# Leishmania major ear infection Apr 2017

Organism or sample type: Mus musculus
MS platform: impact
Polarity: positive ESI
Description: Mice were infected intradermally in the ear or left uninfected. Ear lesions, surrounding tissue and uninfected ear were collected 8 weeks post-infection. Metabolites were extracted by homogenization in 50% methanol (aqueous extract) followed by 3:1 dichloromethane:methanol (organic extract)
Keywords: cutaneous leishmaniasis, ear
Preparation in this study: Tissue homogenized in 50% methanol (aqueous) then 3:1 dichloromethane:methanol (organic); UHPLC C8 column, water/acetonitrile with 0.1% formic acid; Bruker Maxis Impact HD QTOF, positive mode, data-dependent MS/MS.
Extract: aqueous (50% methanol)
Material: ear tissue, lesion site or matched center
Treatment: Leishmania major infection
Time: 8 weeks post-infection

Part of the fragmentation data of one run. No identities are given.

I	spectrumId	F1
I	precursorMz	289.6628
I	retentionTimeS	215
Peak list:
79.061  19, 81.076  9, 83.091  7, 86.103  66, 88.046  10, 91.062  17, 98.992  7, 104.113  50, 105.074  11, 105.118  7
112.997  13, 118.926  26, 125.005  39, 128.990  7, 131.006  18, 136.937  60, 139.038  9, 140.988  13, 149.016  12, 154.947  68
162.955  8, 166.071  12, 172.956  45, 174.993  12, 180.960  14, 184.080  42, 190.966  100, 198.972  30, 199.942  19, 210.971  8
216.984  43, 228.985  17, 231.934  10, 240.102  10, 258.050  7, 272.986  8

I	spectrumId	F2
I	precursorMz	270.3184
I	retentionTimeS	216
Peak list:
79.063  5, 81.078  2, 85.084  2, 85.108  4, 86.105  7, 95.091  2, 102.933  4, 104.114  8, 114.972  3, 118.926  9
119.940  3, 120.930  2, 121.042  2, 130.027  2, 136.937  14, 137.941  3, 139.941  2, 154.947  27, 156.980  3, 166.072  3
167.998  2, 172.956  21, 182.998  2, 183.081  2, 184.079  2, 190.967  32, 201.078  2, 203.004  2, 208.979  2, 217.988  2
228.982  2, 230.000  2, 234.066  2, 253.055  2, 259.104  2, 270.318  100

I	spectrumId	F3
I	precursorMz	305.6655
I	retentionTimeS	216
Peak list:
79.061  20, 81.078  9, 86.103  59, 91.062  19, 92.994  6, 98.990  8, 104.113  100, 105.075  11, 105.116  11, 112.999  15
118.927  25, 125.005  66, 131.006  23, 136.936  54, 139.035  18, 143.019  9, 147.122  7, 149.015  12, 154.947  58, 162.951  21
166.070  5, 172.957  83, 180.963  14, 184.078  79, 190.967  76, 192.970  7, 198.971  30, 210.975  8, 216.983  40, 217.985  7
228.981  19, 230.085  6, 240.037  5, 240.106  14, 254.995  6, 258.042  8

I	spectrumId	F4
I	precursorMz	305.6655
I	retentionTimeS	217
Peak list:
79.062  21, 81.078  15, 86.104  81, 87.104  13, 91.061  40, 93.077  22, 95.057  14, 95.093  11, 98.990  21, 102.932  12
104.113  100, 105.051  25, 105.077  23, 112.995  14, 118.926  31, 119.091  13, 125.005  71, 131.008  19, 136.935  63, 139.035  14
149.018  15, 154.946  45, 166.066  12, 167.027  11, 172.957  69, 180.963  16, 184.078  87, 190.966  89, 192.967  14, 198.972  16
199.975  14, 210.969  14, 216.980  35, 217.989  11, 228.983  23, 240.102  19

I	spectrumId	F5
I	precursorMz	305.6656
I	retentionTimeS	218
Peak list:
79.060  15, 82.081  11, 86.103  67, 91.061  19, 95.054  9, 97.971  9, 98.992  11, 104.113  80, 105.053  11, 105.114  9
112.999  10, 117.076  11, 118.926  17, 119.092  8, 125.006  55, 129.078  9, 131.006  23, 136.935  47, 149.016  17, 154.946  98
166.068  15, 167.034  10, 167.051  12, 172.957  75, 180.961  13, 181.033  15, 184.077  100, 190.966  84, 192.957  12, 198.971  51
210.972  29, 216.983  32, 228.980  29, 240.104  11, 241.101  9, 305.666  18

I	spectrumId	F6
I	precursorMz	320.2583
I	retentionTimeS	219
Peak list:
81.076  5, 86.105  8, 95.094  9, 96.060  6, 102.098  4, 103.108  9, 110.073  4, 116.978  4, 121.106  4, 131.013  4
136.937  11, 154.948  14, 166.067  6, 172.955  21, 181.024  7, 184.077  19, 186.915  9, 190.968  14, 192.963  5, 196.995  6
197.929  5, 198.967  7, 203.932  5, 210.930  5, 210.963  6, 214.199  4, 214.962  9, 215.228  4, 216.964  7, 228.986  7
230.963  4, 244.014  5, 248.933  4, 317.833  5, 318.242  10, 320.258  100

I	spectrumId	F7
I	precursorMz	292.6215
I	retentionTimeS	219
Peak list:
79.062  10, 81.077  6, 86.104  38, 88.047  9, 91.061  22, 93.076  9, 95.056  5, 98.989  9, 104.112  14, 105.051  5
105.076  6, 105.120  8, 107.091  7, 112.996  12, 118.927  22, 125.006  21, 131.010  9, 136.936  71, 149.020  10, 154.946  89
156.975  5, 157.007  6, 172.958  82, 174.987  6, 175.955  5, 180.960  17, 184.077  48, 190.967  100, 198.973  8, 208.974  8
210.971  16, 213.981  5, 216.984  14, 228.982  14, 246.993  10, 249.085  5

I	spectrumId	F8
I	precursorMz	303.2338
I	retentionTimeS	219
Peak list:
77.048  11, 79.062  43, 81.078  28, 86.103  53, 91.061  75, 92.067  14, 93.074  16, 95.092  11, 98.991  20, 104.114  45
105.050  21, 105.077  33, 117.075  34, 118.925  17, 119.092  25, 125.006  36, 128.067  14, 129.075  8, 130.081  9, 131.006  9
131.090  18, 133.105  13, 136.936  79, 143.091  11, 145.104  16, 154.947  100, 157.107  10, 172.956  67, 180.960  16, 184.078  44
190.967  60, 198.971  12, 210.968  8, 216.982  15, 228.981  24, 303.238  12

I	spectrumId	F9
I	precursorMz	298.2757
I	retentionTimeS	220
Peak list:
79.062  24, 81.077  57, 83.057  14, 83.094  14, 84.090  15, 86.050  10, 86.071  17, 86.104  27, 91.061  53, 93.078  17
95.088  31, 104.111  15, 105.076  32, 109.107  20, 115.984  15, 121.107  11, 125.005  41, 131.006  11, 132.999  12, 136.906  13
136.934  54, 149.019  32, 154.949  39, 155.116  12, 172.956  100, 184.077  56, 190.967  46, 192.960  10, 202.010  11, 208.938  11
210.979  12, 216.981  11, 228.984  17, 245.235  10, 246.991  11, 298.279  17

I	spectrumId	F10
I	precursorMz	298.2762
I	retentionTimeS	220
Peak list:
79.062  55, 81.079  84, 83.091  20, 85.071  28, 86.102  41, 91.059  51, 93.074  14, 95.091  59, 97.110  24, 102.101  14
104.114  25, 105.074  30, 118.929  27, 119.091  21, 127.982  13, 130.033  12, 131.008  27, 136.936  73, 147.121  23, 149.028  16
154.945  36, 156.141  16, 161.134  16, 172.956  71, 175.153  21, 184.078  34, 190.965  100, 196.943  13, 198.969  16, 216.944  12
216.959  12, 245.230  20, 263.244  12, 267.074  12, 291.162  13, 293.984  12

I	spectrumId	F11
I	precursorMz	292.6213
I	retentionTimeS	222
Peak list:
77.046  6, 79.062  14, 81.041  6, 86.103  22, 88.046  15, 91.058  12, 93.077  11, 95.092  10, 102.931  10, 104.114  37
105.007  7, 112.997  6, 118.926  25, 125.004  16, 131.009  15, 133.104  6, 136.937  75, 149.021  8, 154.946  100, 165.025  5
172.956  85, 174.989  10, 175.918  5, 180.961  5, 184.077  27, 190.966  59, 192.965  9, 198.972  16, 208.977  6, 210.973  17
216.981  25, 228.983  35, 232.946  6, 240.101  6, 246.997  12, 250.129  6

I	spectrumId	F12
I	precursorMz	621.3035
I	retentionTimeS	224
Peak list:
79.061  44, 81.041  10, 81.077  53, 83.093  10, 86.105  8, 91.061  58, 92.066  7, 93.077  26, 95.055  7, 95.092  31
97.072  11, 98.990  100, 104.113  9, 105.076  45, 107.091  16, 109.035  13, 109.107  7, 117.076  13, 119.092  25, 121.107  16
129.061  18, 131.092  13, 133.108  21, 145.107  14, 147.123  11, 155.017  9, 157.104  8, 171.122  12, 177.168  7, 203.185  15
269.230  15, 283.023  7, 287.240  10, 361.274  84, 362.279  26, 619.285  7

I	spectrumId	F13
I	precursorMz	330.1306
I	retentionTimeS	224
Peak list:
79.060  20, 81.079  20, 82.083  7, 85.039  10, 91.060  14, 93.075  9, 96.059  8, 104.114  10, 105.052  15, 105.078  17
109.103  9, 117.077  8, 118.923  17, 136.937  84, 140.992  9, 146.006  7, 154.945  68, 162.968  7, 166.924  8, 172.954  46
184.081  16, 190.965  100, 191.032  7, 192.965  15, 199.945  7, 208.979  19, 210.972  12, 228.986  23, 229.077  10, 230.999  8
246.989  14, 251.091  10, 255.041  15, 263.915  9, 285.982  7, 316.997  8

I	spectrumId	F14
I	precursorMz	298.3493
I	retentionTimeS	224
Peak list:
79.060  19, 81.042  12, 81.077  47, 85.072  12, 85.106  14, 86.103  33, 87.104  13, 88.048  16, 91.059  21, 95.090  23
104.114  46, 105.076  15, 105.989  11, 118.926  36, 125.006  23, 136.937  53, 140.993  16, 154.948  58, 155.950  14, 158.971  11
172.957  94, 174.934  11, 174.988  17, 184.073  13, 190.964  100, 192.960  13, 199.975  13, 206.933  11, 210.979  13, 216.958  11
228.981  23, 239.022  13, 258.005  21, 264.063  13, 296.338  11, 298.350  20

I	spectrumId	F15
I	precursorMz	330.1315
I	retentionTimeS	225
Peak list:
79.061  18, 80.062  9, 81.041  9, 81.076  9, 91.062  18, 93.075  11, 104.114  7, 105.050  11, 105.076  13, 118.926  20
125.002  6, 126.972  7, 136.937  53, 138.939  6, 146.023  6, 147.131  6, 154.946  73, 161.101  9, 172.957  100, 180.961  12
181.027  8, 184.077  14, 190.966  68, 192.959  10, 196.958  9, 201.079  8, 208.977  11, 210.972  10, 214.955  8, 228.982  23
237.031  9, 240.276  10, 242.014  6, 255.042  7, 274.077  6, 316.996  9

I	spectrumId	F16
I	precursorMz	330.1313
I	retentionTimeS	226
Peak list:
77.013  10, 79.063  44, 81.046  11, 81.075  16, 83.023  9, 88.044  14, 91.061  34, 93.076  18, 95.092  19, 104.114  13
105.013  9, 105.074  8, 116.991  10, 118.929  35, 119.090  14, 125.009  10, 131.982  12, 136.937  63, 144.014  17, 154.946  92
155.064  11, 172.957  80, 184.082  9, 189.008  14, 190.966  100, 192.961  9, 194.975  9, 199.938  9, 208.940  10, 228.983  34
230.998  10, 231.139  9, 246.991  24, 279.133  10, 298.991  14, 330.128  9

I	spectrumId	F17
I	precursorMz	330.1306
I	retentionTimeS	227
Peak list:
87.104  7, 91.058  18, 93.075  12, 95.055  11, 102.930  14, 104.112  11, 116.976  7, 117.072  7, 118.928  24, 128.998  9
131.002  8, 132.101  8, 136.936  93, 140.992  7, 145.106  10, 154.946  60, 157.000  8, 160.011  9, 172.954  100, 176.987  8
190.966  68, 194.943  11, 197.092  7, 199.944  8, 200.993  7, 208.962  11, 210.975  10, 220.957  8, 228.952  10, 228.976  10
237.038  7, 240.103  8, 247.007  18, 302.913  12, 316.971  8, 316.995  8

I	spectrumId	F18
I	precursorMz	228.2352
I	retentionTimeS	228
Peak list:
79.059  9, 83.095  4, 86.107  9, 88.084  16, 93.061  6, 95.093  4, 98.990  4, 102.097  11, 114.096  7, 114.135  5
115.988  7, 116.113  4, 118.974  11, 119.984  4, 155.109  4, 181.951  3, 194.074  7, 212.108  4, 212.926  4, 217.080  6
228.234  100

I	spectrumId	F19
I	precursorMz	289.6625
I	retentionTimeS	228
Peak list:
79.060  8, 83.092  8, 86.104  40, 88.033  10, 95.058  10, 95.070  10, 95.091  17, 98.986  16, 102.099  8, 104.113  52
118.925  52, 125.003  29, 131.009  14, 136.936  100, 140.987  11, 149.019  9, 154.950  67, 155.021  11, 162.949  13, 172.917  9
172.955  26, 178.001  12, 184.080  47, 190.967  74, 207.966  9, 213.088  10, 213.914  9, 216.981  14, 228.982  17, 231.927  11
235.128  9, 239.018  10, 239.232  12, 241.074  10, 241.983  13, 246.999  13

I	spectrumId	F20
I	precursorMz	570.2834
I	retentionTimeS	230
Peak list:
79.062  41, 81.077  24, 86.103  68, 87.109  5, 88.046  57, 91.061  40, 93.077  21, 95.092  11, 98.991  68, 104.112  37
105.050  7, 105.077  14, 107.092  9, 117.074  6, 119.091  19, 120.094  5, 121.105  9, 125.006  54, 129.076  6, 131.092  9
133.106  12, 135.126  5, 145.106  7, 147.118  5, 159.121  6, 173.028  8, 184.077  100, 185.078  5, 185.140  6, 385.278  12
387.289  7, 389.308  16, 481.238  5, 568.271  5, 568.341  6, 570.286  6

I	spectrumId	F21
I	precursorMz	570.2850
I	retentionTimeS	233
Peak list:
79.062  32, 81.077  38, 83.093  9, 86.103  51, 87.107  6, 88.047  78, 91.061  36, 93.077  26, 95.055  7, 95.092  18
98.991  92, 104.114  27, 105.049  5, 105.076  27, 105.117  5, 106.054  6, 107.093  9, 116.999  9, 117.075  11, 119.091  21
121.107  9, 125.006  49, 131.091  25, 133.106  11, 143.093  7, 145.107  11, 154.946  8, 172.955  8, 173.025  10, 184.078  100
190.966  7, 385.274  8, 387.288  5, 389.307  21, 481.238  5, 568.264  7

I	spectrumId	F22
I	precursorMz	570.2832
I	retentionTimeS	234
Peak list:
79.062  31, 81.077  33, 83.093  7, 86.104  72, 88.046  83, 91.061  34, 92.065  4, 93.077  29, 94.077  6, 95.053  8
95.092  25, 98.990  100, 104.113  42, 105.052  8, 105.077  15, 107.092  14, 109.107  5, 117.001  13, 117.076  26, 119.091  14
121.109  10, 125.006  45, 129.074  9, 131.091  13, 133.106  10, 143.095  6, 145.109  7, 157.108  5, 159.123  6, 169.105  5
173.026  12, 184.077  85, 187.156  5, 385.273  9, 389.311  23, 481.235  9

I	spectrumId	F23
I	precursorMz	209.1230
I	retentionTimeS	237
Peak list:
81.075  7, 84.968  100, 94.023  17, 98.980  6, 102.976  13, 103.063  12, 105.073  21, 108.097  12, 109.032  12, 115.059  18
126.958  11, 128.988  7, 138.091  14, 141.118  11, 145.087  14, 149.018  12, 152.013  17, 171.034  15, 172.012  10, 181.959  12
199.015  11, 201.031  15, 205.041  9

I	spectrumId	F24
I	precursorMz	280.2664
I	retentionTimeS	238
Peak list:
79.061  33, 81.077  100, 83.056  5, 83.093  41, 84.090  6, 86.068  13, 91.061  14, 93.077  26, 95.092  83, 96.095  8
97.071  8, 97.108  9, 100.083  8, 105.049  5, 105.077  15, 107.092  9, 109.108  17, 111.089  5, 114.097  5, 119.090  11
121.107  6, 123.122  8, 125.100  4, 128.115  5, 133.108  13, 136.936  5, 137.137  4, 147.122  5, 154.947  5, 161.136  5
172.958  6, 175.153  6, 190.966  7, 245.231  6, 263.240  24, 280.265  17

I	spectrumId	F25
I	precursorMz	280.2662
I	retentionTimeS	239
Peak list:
79.062  32, 81.077  100, 82.080  8, 83.057  8, 83.093  42, 84.090  5, 86.067  9, 86.105  5, 91.061  20, 93.077  18
95.055  5, 95.092  70, 96.097  6, 97.071  5, 97.108  14, 100.082  8, 105.051  8, 105.076  6, 107.092  9, 109.108  23
114.096  5, 119.092  7, 121.108  8, 123.087  5, 123.123  10, 128.113  5, 133.105  10, 136.938  4, 154.948  5, 161.138  6
172.957  8, 190.966  8, 245.233  8, 263.240  21, 280.266  24

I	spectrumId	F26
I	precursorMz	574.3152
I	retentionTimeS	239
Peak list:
79.062  35, 81.077  30, 82.080  8, 86.103  21, 88.046  85, 89.051  6, 91.060  29, 93.077  26, 95.091  20, 98.991  100
104.112  23, 105.050  7, 105.077  28, 106.054  7, 107.092  6, 117.001  12, 117.075  15, 119.066  7, 119.092  23, 125.005  15
131.090  19, 133.105  9, 145.107  8, 147.122  6, 155.016  8, 173.027  15, 184.078  61, 190.967  9, 297.261  7, 386.279  6
387.288  7, 389.308  45, 390.311  16, 402.294  6, 572.373  7, 574.318  10

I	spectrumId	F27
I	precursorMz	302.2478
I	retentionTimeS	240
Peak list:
79.060  19, 86.102  23, 87.107  19, 91.064  18, 93.073  15, 95.092  23, 96.095  12, 97.108  12, 97.979  13, 104.114  13
105.055  15, 107.094  32, 109.108  14, 125.005  12, 131.089  28, 136.937  45, 145.016  13, 154.948  92, 156.976  22, 169.121  12
172.927  28, 172.957  100, 184.077  19, 186.082  13, 190.967  97, 192.961  23, 228.979  52, 246.991  19, 249.970  13, 257.044  13
268.828  21, 273.981  12, 281.084  13, 283.689  18, 299.151  24, 302.246  56

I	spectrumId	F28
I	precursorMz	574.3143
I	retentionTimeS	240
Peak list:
79.062  44, 81.077  44, 86.105  30, 88.046  80, 91.061  48, 93.077  27, 95.093  22, 98.990  100, 104.114  13, 105.049  10
105.076  23, 106.057  7, 107.092  9, 108.096  8, 117.079  10, 119.091  25, 121.106  13, 125.005  18, 131.091  22, 133.108  14
143.090  8, 145.105  7, 155.014  9, 173.024  23, 184.078  49, 297.260  6, 315.268  8, 316.271  7, 386.283  7, 387.289  10
389.307  43, 390.309  13, 402.303  7, 556.304  7, 572.375  8, 574.309  17

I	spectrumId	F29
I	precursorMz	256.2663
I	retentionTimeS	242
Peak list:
81.077  2, 83.093  3, 85.072  1, 88.082  21, 89.085  1, 93.077  1, 95.092  3, 97.107  2, 100.082  1, 102.098  11
116.114  5, 130.128  2, 144.143  1, 256.266  100

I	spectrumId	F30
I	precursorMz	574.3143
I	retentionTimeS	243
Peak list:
75.053  6, 79.061  43, 81.078  39, 83.094  6, 86.104  17, 88.047  87, 89.050  12, 91.061  26, 93.076  30, 95.092  23
98.990  100, 104.114  15, 105.052  10, 105.076  25, 106.054  7, 107.091  9, 109.071  5, 109.109  5, 117.000  10, 117.077  5
119.091  15, 125.006  20, 129.075  5, 131.090  6, 133.106  12, 143.089  5, 155.017  5, 157.108  5, 172.954  5, 173.024  10
184.076  28, 190.965  6, 387.292  5, 389.308  22, 390.309  9, 574.311  10

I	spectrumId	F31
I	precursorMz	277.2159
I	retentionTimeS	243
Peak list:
79.062  32, 81.078  100, 83.090  35, 86.069  11, 91.060  18, 93.076  25, 95.089  64, 97.069  17, 97.109  23, 98.101  11
109.078  12, 109.104  9, 111.088  10, 114.100  11, 119.070  12, 119.091  11, 121.110  14, 123.098  10, 131.008  11, 133.109  17
136.937  20, 137.137  11, 149.137  11, 154.949  16, 157.006  11, 161.135  10, 165.161  10, 168.062  10, 179.187  13, 181.166  10
190.966  21, 192.918  11, 202.893  10, 239.095  9, 263.239  12, 265.152  10

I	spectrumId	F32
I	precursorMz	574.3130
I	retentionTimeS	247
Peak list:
79.062  44, 81.077  26, 83.091  13, 86.103  19, 88.046  80, 91.061  49, 93.076  39, 95.094  20, 98.991  100, 104.114  9
105.077  10, 106.055  7, 107.091  21, 117.001  9, 117.075  10, 119.088  6, 121.105  7, 125.007  11, 129.077  9, 131.088  13
133.105  26, 145.111  7, 147.122  9, 172.956  14, 173.027  13, 184.078  57, 186.023  7, 203.182  7, 210.968  8, 215.182  7
387.288  11, 389.307  54, 390.313  22, 473.195  7, 556.314  6, 574.313  26

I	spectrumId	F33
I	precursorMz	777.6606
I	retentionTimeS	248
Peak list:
79.062  20, 81.077  100, 84.087  9, 93.076  29, 94.080  7, 95.093  72, 96.098  9, 105.076  21, 107.092  59, 108.097  8
109.107  48, 110.113  9, 119.092  37, 121.107  40, 123.122  38, 131.091  9, 133.107  30, 135.122  45, 137.138  14, 145.105  8
147.122  23, 149.137  37, 159.120  9, 161.137  31, 163.156  10, 173.137  8, 175.152  22, 177.169  8, 184.081  14, 187.150  8
189.171  10, 203.185  11, 217.199  10, 231.211  8, 613.572  17, 614.572  13

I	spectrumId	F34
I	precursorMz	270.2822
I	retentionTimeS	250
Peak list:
74.944  6, 79.063  11, 86.061  11, 88.084  35, 97.072  14, 118.041  9, 128.956  11, 129.079  10, 131.980  13, 134.963  7
148.090  11, 151.889  14, 154.033  8, 166.100  11, 166.992  9, 170.986  11, 191.062  7, 215.181  9, 216.104  9, 228.231  19
230.248  9, 251.129  19, 264.244  14, 270.284  100

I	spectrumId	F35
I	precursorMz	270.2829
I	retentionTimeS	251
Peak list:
81.077  8, 84.086  7, 86.103  7, 88.083  9, 95.055  8, 97.077  9, 105.066  9, 109.107  10, 116.113  5, 116.975  10
133.005  6, 134.966  14, 135.003  9, 135.130  12, 136.008  10, 155.044  5, 160.970  10, 160.999  6, 169.009  6, 170.017  5
174.934  7, 192.973  8, 203.024  5, 213.101  8, 213.874  6, 228.233  19, 229.240  8, 229.981  6, 270.282  100

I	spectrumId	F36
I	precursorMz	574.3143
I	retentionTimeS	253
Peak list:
79.061  48, 80.065  5, 81.077  25, 86.103  26, 88.046  65, 91.061  38, 92.066  5, 93.075  32, 94.081  5, 95.092  22
98.990  100, 104.115  17, 105.050  5, 105.076  33, 107.092  6, 109.107  7, 117.000  8, 117.076  18, 119.091  42, 121.109  11
125.006  25, 131.092  14, 133.108  19, 145.105  7, 147.120  5, 155.014  6, 159.122  8, 173.025  14, 184.076  27, 190.966  5
337.207  7, 386.280  6, 387.292  13, 389.310  26, 572.365  6, 574.318  8

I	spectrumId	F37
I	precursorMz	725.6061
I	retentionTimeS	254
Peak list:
81.078  1, 86.104  1, 104.114  1, 153.093  1, 167.110  1, 169.027  1, 184.076  1, 190.967  1, 362.275  1, 436.350  1
725.605  100

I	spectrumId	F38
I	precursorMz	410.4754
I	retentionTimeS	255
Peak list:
83.093  6, 93.076  5, 104.114  5, 113.007  3, 118.041  4, 118.928  5, 119.089  4, 131.097  6, 137.137  5, 150.092  4
154.942  4, 158.205  5, 169.028  5, 172.153  4, 172.961  3, 179.062  4, 185.217  4, 186.228  5, 190.017  4, 190.961  8
192.962  4, 195.024  4, 213.000  4, 214.175  4, 228.980  12, 233.217  4, 240.135  3, 250.174  3, 258.053  3, 292.169  3
297.062  4, 339.232  9, 359.118  4, 393.400  4, 399.282  3, 410.475  100

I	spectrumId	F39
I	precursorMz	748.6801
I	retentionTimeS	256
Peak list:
79.062  11, 81.077  100, 83.091  10, 86.102  12, 91.061  7, 93.076  28, 95.091  66, 97.108  12, 105.076  20, 107.091  41
109.108  62, 119.069  6, 119.090  17, 121.106  32, 123.122  34, 125.007  12, 131.092  9, 133.107  21, 135.122  40, 137.136  14
145.105  7, 147.121  9, 149.138  35, 159.119  9, 161.137  31, 163.153  27, 175.150  11, 177.165  14, 184.077  48, 187.153  8
189.169  12, 191.181  11, 201.169  9, 613.573  22, 614.566  8, 649.600  7

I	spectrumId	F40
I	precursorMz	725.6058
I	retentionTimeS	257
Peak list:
723.587  1, 725.606  100
